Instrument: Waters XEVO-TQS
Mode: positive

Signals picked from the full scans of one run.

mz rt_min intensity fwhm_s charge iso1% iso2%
270.114 4.85 9.7e7 19 - - -
761.737 4.85 9.6e7 13 - - -
433.583 4.85 9.4e7 16 - - -
597.820 4.85 9.4e7 13 - - -
433.711 4.85 9.3e7 16 - - -
597.884 4.85 9.3e7 16 - - -
433.775 4.85 9.3e7 16 - - -
351.144 4.85 8.9e7 19 - - -
677.954 4.85 8.9e7 13 - - -
433.903 4.85 8.9e7 19 - - -
761.801 4.85 8.7e7 13 - - -
801.740 4.85 8.4e7 13 - - -
516.149 4.85 8.2e7 16 - - -
761.865 4.85 8.2e7 13 - - -
433.967 4.85 8.1e7 19 - - -
350.312 4.85 8.0e7 19 - - -
597.948 4.85 7.9e7 16 - - -
432.111 4.85 7.8e7 16 - - -
801.868 4.85 7.7e7 13 - - -
270.178 4.85 7.5e7 19 - - -
434.031 4.85 7.5e7 16 - - -
801.484 4.85 7.3e7 13 - - -
761.929 4.85 7.3e7 13 - - -
801.548 4.85 7.2e7 13 - - -
598.012 4.85 7.0e7 13 - - -
761.993 4.85 6.3e7 13 - - -
516.213 4.85 6.2e7 16 - - -
598.076 4.85 6.1e7 13 - - -
351.208 4.85 6.0e7 19 - - -
434.095 4.85 5.8e7 16 - - -
762.057 4.85 5.7e7 13 - - -
187.355 4.85 5.7e7 19 - - -
350.248 4.85 5.1e7 19 - - -
270.242 4.85 5.0e7 13 - - -
434.159 4.85 4.8e7 16 - - -
516.341 4.85 4.7e7 22 - - -
516.277 4.85 4.4e7 22 - - -
516.405 4.85 4.1e7 22 - - -
516.533 4.85 4.1e7 25 - - -
516.597 4.85 3.9e7 16 - - -
516.469 4.85 3.9e7 22 - - -
105.300 4.85 3.7e7 22 - - -
351.272 4.85 3.5e7 13 - - -
270.306 4.85 2.8e7 13 - - -
270.946 4.85 2.7e7 13 - - -
270.818 4.85 2.7e7 13 - - -
270.626 4.85 2.7e7 13 - - -
270.690 4.85 2.6e7 13 - - -
270.882 4.85 2.6e7 13 - - -
270.754 4.85 2.6e7 13 - - -
351.336 4.85 2.5e7 13 - - -
188.059 4.85 2.5e7 13 - - -
187.867 4.85 2.4e7 13 - - -
760.009 4.90 1.3e8 16 - - -
843.407 4.90 1.3e8 13 - - -
843.344 4.90 1.3e8 13 - - -
843.280 4.90 1.3e8 13 - - -
843.215 4.90 1.3e8 13 - - -
841.935 4.90 1.3e8 13 - - -
843.472 4.90 1.3e8 13 - - -
843.536 4.90 1.3e8 13 - - -
761.225 4.90 1.3e8 13 - - -
843.599 4.90 1.3e8 13 - - -
679.298 4.90 1.3e8 13 - - -
843.664 4.90 1.3e8 13 - - -
843.728 4.90 1.3e8 13 - - -
761.353 4.90 1.2e8 13 - - -
679.554 4.90 1.2e8 13 - - -
679.490 4.90 1.2e8 13 - - -
843.792 4.90 1.2e8 13 - - -
679.426 4.90 1.2e8 13 - - -
679.618 4.90 1.2e8 13 - - -
679.746 4.90 1.1e8 13 - - -
679.682 4.90 1.1e8 13 - - -
679.810 4.90 1.1e8 13 - - -
843.856 4.90 1.1e8 13 - - -
761.609 4.90 1.1e8 13 - - -
843.920 4.90 1.1e8 13 - - -
841.871 4.90 9.6e7 13 - - -
679.874 4.90 9.1e7 13 - - -
801.612 4.90 9.0e7 13 - - -
801.676 4.90 8.7e7 13 - - -
843.984 4.90 8.7e7 13 - - -
679.938 4.90 8.2e7 13 - - -
801.420 4.90 7.9e7 13 - - -
680.002 4.90 7.4e7 13 - - -
844.048 4.90 7.1e7 13 - - -
680.066 4.90 6.3e7 13 - - -
759.881 4.90 6.0e7 19 - - -
186.331 4.90 5.0e7 19 - - -
538.679 5.06 6.3e7 16 - - -
538.551 5.06 6.1e7 16 - - -
292.835 5.06 5.9e7 19 - - -
538.487 5.06 5.9e7 16 - - -
538.743 5.06 5.8e7 16 - - -
538.615 5.06 5.7e7 16 - - -
538.807 5.06 5.7e7 16 - - -
292.771 5.06 5.6e7 19 - - -
620.542 5.06 5.5e7 16 - - -
292.707 5.06 5.3e7 19 - - -
702.532 5.06 5.3e7 13 - - -
538.295 5.06 5.3e7 16 - - -
292.643 5.06 5.2e7 19 - - -
620.414 5.06 5.2e7 22 - - -
538.871 5.06 5.2e7 19 - - -
292.899 5.06 5.2e7 19 - - -
292.579 5.06 5.1e7 19 - - -
538.423 5.06 5.1e7 16 - - -
292.515 5.06 5.1e7 19 - - -
702.596 5.06 5.1e7 13 - - -
620.734 5.06 5.1e7 13 - - -
292.963 5.06 5.0e7 19 - - -
620.606 5.06 5.0e7 16 - - -
702.404 5.06 5.0e7 22 - - -
620.286 5.06 5.0e7 13 - - -
538.359 5.06 5.0e7 16 - - -
784.459 5.06 4.9e7 22 - - -
538.935 5.06 4.9e7 16 - - -
538.231 5.06 4.9e7 16 - - -
784.331 5.06 4.7e7 13 - - -
702.660 5.06 4.7e7 16 - - -
784.715 5.06 4.7e7 13 - - -
620.478 5.06 4.7e7 16 - - -
702.276 5.06 4.6e7 13 - - -
702.468 5.06 4.6e7 13 - - -
784.587 5.06 4.6e7 13 - - -
702.340 5.06 4.6e7 9 - - -
620.670 5.06 4.6e7 16 - - -
702.724 5.06 4.6e7 16 - - -
784.395 5.06 4.5e7 22 - - -
620.798 5.06 4.5e7 16 - - -
620.350 5.06 4.4e7 16 - - -
293.027 5.06 4.4e7 19 - - -
620.222 5.06 4.4e7 13 - - -
702.852 5.06 4.3e7 13 - - -
620.862 5.06 4.3e7 16 - - -
702.788 5.06 4.2e7 13 - - -
620.926 5.06 4.2e7 13 - - -
292.451 5.06 4.1e7 19 - - -
538.999 5.06 4.1e7 19 - - -
784.779 5.06 4.1e7 13 - - -
292.387 5.06 3.9e7 19 - - -
456.753 5.06 3.8e7 16 - - -
293.091 5.06 3.7e7 19 - - -
702.916 5.06 3.7e7 9 - - -
539.063 5.06 3.6e7 16 - - -
456.625 5.06 3.6e7 19 - - -
456.689 5.06 3.5e7 13 - - -
538.167 5.06 3.5e7 13 - - -
620.158 5.06 3.4e7 16 - - -
620.990 5.06 3.4e7 16 - - -
456.561 5.06 3.3e7 13 - - -
456.817 5.06 3.2e7 16 - - -
456.497 5.06 3.2e7 16 - - -
456.369 5.06 2.8e7 16 - - -
539.127 5.06 2.8e7 16 - - -
456.945 5.06 2.7e7 16 - - -
374.442 5.06 2.6e7 16 - - -
374.698 5.06 2.6e7 16 - - -
374.506 5.06 2.6e7 16 - - -
456.241 5.06 2.6e7 13 - - -
374.634 5.06 2.6e7 16 - - -
374.570 5.06 2.5e7 16 - - -
456.305 5.06 2.5e7 13 - - -
374.954 5.06 2.4e7 16 - - -
513.653 5.11 3.4e7 136 - - -
374.826 5.11 3.0e7 16 - - -
292.323 5.11 2.8e7 16 - - -
374.762 5.11 2.6e7 16 - - -
292.259 5.11 1.8e7 13 - - -
458.289 5.17 1.0e8 139 - - -
457.969 5.17 9.8e7 174 - - -
458.097 5.17 9.6e7 180 - - -
457.905 5.17 8.7e7 177 - - -
128.854 5.17 7.4e7 28 - - -
128.982 5.17 7.2e7 28 - - -
128.726 5.17 7.1e7 28 - - -
129.046 5.17 6.8e7 28 - - -
128.918 5.17 6.8e7 28 - - -
457.713 5.17 6.3e7 139 - - -
128.662 5.17 6.2e7 28 - - -
128.598 5.17 5.9e7 28 - - -
513.717 5.17 5.8e7 158 - - -
129.110 5.17 5.6e7 28 - - -
128.534 5.17 5.4e7 28 - - -
129.174 5.17 4.4e7 28 - - -
458.673 5.17 4.2e7 177 - - -
128.470 5.17 4.1e7 25 - - -
457.649 5.17 4.1e7 171 - - -
458.737 5.17 4.0e7 136 - - -
458.865 5.17 3.9e7 171 - - -
459.057 5.17 3.8e7 136 - - -
459.249 5.17 3.7e7 171 - - -
459.313 5.17 3.6e7 177 - - -
459.377 5.17 3.4e7 174 - - -
458.929 5.17 3.3e7 136 - - -
128.406 5.17 3.2e7 22 - - -
459.441 5.17 3.1e7 133 - - -
459.569 5.17 2.4e7 117 - - -
128.790 5.22 6.8e7 28 - - -
457.585 5.22 2.1e7 117 - - -
486.259 5.27 6.3e7 171 - - -
485.811 5.27 4.9e7 136 - - -
485.683 5.38 3.0e7 161 - - -
487.027 5.38 2.5e7 133 - - -
485.619 5.38 1.7e7 123 - - -
458.033 5.43 1.0e8 142 - - -
458.481 5.43 7.9e7 139 - - -
486.387 5.43 5.9e7 136 - - -
486.067 5.43 5.8e7 174 - - -
485.875 5.43 5.0e7 171 - - -
459.185 5.43 3.9e7 136 - - -
486.579 5.43 3.8e7 133 - - -
486.643 5.43 2.9e7 136 - - -
459.505 5.43 2.8e7 133 - - -
486.707 5.43 2.7e7 130 - - -
487.219 5.43 2.7e7 130 - - -
486.771 5.43 2.5e7 165 - - -
486.963 5.43 2.4e7 133 - - -
487.539 5.43 1.8e7 123 - - -
485.747 5.48 4.2e7 161 - - -
487.155 5.48 2.5e7 130 - - -
486.131 5.54 6.2e7 174 - - -
458.417 5.59 8.5e7 177 - - -
140.055 5.59 1.6e7 111 - - -
487.283 5.64 2.5e7 161 - - -
139.735 5.64 1.8e7 108 - - -
139.799 5.64 1.8e7 92 - - -
139.927 5.64 1.7e7 111 - - -
359.529 5.69 6.2e7 171 - - -
486.835 5.69 2.6e7 133 - - -
486.899 5.69 2.4e7 168 - - -
486.195 5.75 5.9e7 139 - - -
487.475 5.75 2.2e7 152 - - -
513.845 5.80 8.3e7 152 - - -
140.119 5.80 1.9e7 89 - - -
513.909 5.85 8.6e7 155 - - -
139.671 5.85 1.6e7 108 - - -
486.451 5.91 5.2e7 136 - - -
485.939 5.91 5.1e7 139 - - -
139.991 5.96 1.6e7 111 - - -
487.411 6.12 2.2e7 165 - - -
513.973 6.17 9.9e7 155 - - -
513.781 6.17 7.3e7 149 - - -
486.323 6.17 5.9e7 139 - - -
486.515 6.17 4.3e7 171 - - -
487.091 6.22 2.4e7 168 - - -
487.347 6.59 2.4e7 161 - - -
331.495 6.85 6.3e7 44 - - -
117.845 6.91 2.2e7 156 - - -
274.594 7.22 2.9e7 16 - - -
274.722 7.22 2.9e7 16 - - -
274.530 7.22 2.7e7 16 - - -
274.786 7.22 2.6e7 16 - - -
274.978 7.22 2.5e7 16 - - -
274.850 7.22 2.5e7 16 - - -
274.914 7.22 2.5e7 16 - - -
274.658 7.22 2.4e7 16 - - -
275.042 7.22 2.3e7 16 - - -
274.466 7.22 2.3e7 16 - - -
275.106 7.22 2.1e7 16 - - -
197.788 7.22 1.8e7 16 - - -
198.108 7.22 1.7e7 16 - - -
197.852 7.22 1.7e7 16 - - -
197.724 7.22 1.6e7 16 - - -
147.992 7.33 1.3e8 16 - - -
148.056 7.33 1.3e8 16 - - -
147.928 7.33 1.3e8 16 - - -
147.864 7.33 1.3e8 16 - - -
148.120 7.33 1.2e8 16 - - -
147.736 7.33 1.2e8 16 - - -
147.800 7.33 1.2e8 16 - - -
129.942 7.33 1.2e8 16 - - -
130.006 7.33 1.2e8 16 - - -
129.878 7.33 1.1e8 16 - - -
147.672 7.33 1.1e8 16 - - -
148.184 7.33 1.0e8 16 - - -
147.608 7.33 9.8e7 16 - - -
130.134 7.33 9.6e7 16 - - -
129.814 7.33 9.6e7 16 - - -
148.248 7.33 9.4e7 16 - - -
129.750 7.33 9.4e7 16 - - -
117.653 7.49 1.7e7 146 - - -
118.229 7.59 1.9e7 159 - - -
117.909 7.75 2.7e7 128 - - -
117.973 7.75 2.6e7 134 - - -
118.165 7.75 2.6e7 153 - - -
117.717 7.75 2.0e7 128 - - -
533.943 7.75 2.0e7 140 - - -
117.781 7.75 1.9e7 232 - - -
577.658 7.75 1.7e7 137 - - -
118.037 7.80 2.5e7 153 - - -
118.101 7.80 2.4e7 153 - - -
534.071 7.80 2.0e7 235 - - -
577.722 7.91 1.7e7 153 - - -
577.978 7.96 2.0e7 150 - - -
533.751 7.96 1.8e7 137 - - -
621.886 7.96 1.8e7 134 - - -
665.985 7.96 1.7e7 134 - - -
490.163 7.96 1.6e7 219 - - -
534.199 8.02 1.8e7 248 - - -
239.967 8.14 1.1e8 9 - - -
240.031 8.14 1.1e8 9 - - -
239.647 8.14 9.8e7 9 - - -
240.159 8.14 8.8e7 9 - - -
192.091 8.14 4.0e7 9 - - -
191.707 8.14 3.2e7 9 - - -
240.351 8.14 2.3e7 17 - - -
237.727 8.19 1.3e8 16 - - -
237.663 8.19 1.3e8 16 - - -
237.599 8.19 1.3e8 16 - - -
237.535 8.19 1.3e8 16 - - -
237.471 8.19 1.3e8 13 - - -
237.407 8.19 1.3e8 13 - - -
237.855 8.19 1.3e8 16 - - -
237.919 8.19 1.3e8 16 - - -
237.983 8.19 1.3e8 16 - - -
238.047 8.19 1.3e8 16 - - -
238.111 8.19 1.3e8 16 - - -
238.175 8.19 1.3e8 13 - - -
237.791 8.19 1.3e8 16 - - -
238.239 8.19 1.3e8 13 - - -
239.903 8.19 1.1e8 14 - - -
239.839 8.19 1.0e8 14 - - -
239.775 8.19 1.0e8 9 - - -
240.095 8.19 9.8e7 9 - - -
239.711 8.19 9.6e7 9 - - -
240.223 8.19 6.4e7 9 - - -
240.287 8.19 3.4e7 13 - - -
534.327 8.24 1.7e7 128 - - -
534.007 8.30 2.0e7 137 - - -
577.914 8.30 1.9e7 147 - - -
666.049 8.30 1.7e7 147 - - -
149.912 8.35 3.1e7 109 - - -
149.848 8.35 3.0e7 102 - - -
622.078 8.35 1.9e7 147 - - -
533.879 8.35 1.9e7 140 - - -
533.815 8.35 1.8e7 140 - - -
533.687 8.35 1.8e7 143 - - -
622.014 8.35 1.8e7 143 - - -
621.758 8.35 1.7e7 140 - - -
665.857 8.35 1.7e7 143 - - -
150.104 8.40 2.9e7 106 - - -
622.142 8.40 1.7e7 137 - - -
621.950 8.40 1.7e7 131 - - -
622.270 8.40 1.6e7 238 - - -
534.263 8.40 1.6e7 153 - - -
489.843 8.46 1.6e7 150 - - -
149.976 8.51 3.5e7 106 - - -
150.168 8.51 3.0e7 106 - - -
149.784 8.51 2.6e7 102 - - -
150.296 8.51 2.2e7 102 - - -
149.592 8.51 2.0e7 106 - - -
578.234 8.51 1.7e7 143 - - -
150.232 8.56 2.5e7 109 - - -
578.106 8.56 1.8e7 153 - - -
622.206 8.56 1.7e7 248 - - -
175.002 8.61 2.2e7 16 - - -
175.194 8.61 2.2e7 19 - - -
175.130 8.61 2.1e7 19 - - -
175.066 8.61 2.1e7 22 - - -
534.135 8.61 2.1e7 147 - - -
174.810 8.61 2.0e7 16 - - -
174.874 8.61 2.0e7 22 - - -
174.938 8.61 1.9e7 22 - - -
175.258 8.61 1.7e7 16 - - -
174.746 8.61 1.7e7 19 - - -
621.822 8.67 1.8e7 150 - - -
578.170 8.67 1.8e7 134 - - -
150.040 8.72 3.0e7 109 - - -
149.720 8.72 2.9e7 102 - - -
149.656 8.72 2.4e7 109 - - -
577.850 8.72 2.1e7 128 - - -
578.042 8.72 1.9e7 143 - - -
490.035 8.77 1.6e7 131 - - -
577.786 8.82 1.8e7 134 - - -
489.971 8.98 1.7e7 147 - - -
490.099 8.98 1.6e7 150 - - -
684.035 9.30 3.7e7 202 - - -
684.547 9.30 2.8e7 32 - - -
684.675 9.30 2.8e7 183 - - -
684.803 9.30 2.8e7 35 - - -
685.315 9.30 2.2e7 28 - - -
758.089 9.35 5.8e7 19 - - -
758.665 9.35 4.9e7 19 - - -
759.753 9.35 4.3e7 19 - - -
759.433 9.35 4.2e7 22 - - -
759.497 9.35 4.2e7 19 - - -
759.241 9.35 4.0e7 19 - - -
760.009 9.35 3.5e7 19 - - -
760.137 9.35 3.1e7 22 - - -
760.329 9.35 2.8e7 19 - - -
760.969 9.35 2.0e7 16 - - -
757.641 9.40 6.8e7 19 - - -
757.705 9.40 6.8e7 19 - - -
757.897 9.40 6.6e7 19 - - -
757.577 9.40 6.5e7 19 - - -
757.833 9.40 6.3e7 19 - - -
757.769 9.40 6.3e7 19 - - -
757.961 9.40 6.2e7 19 - - -
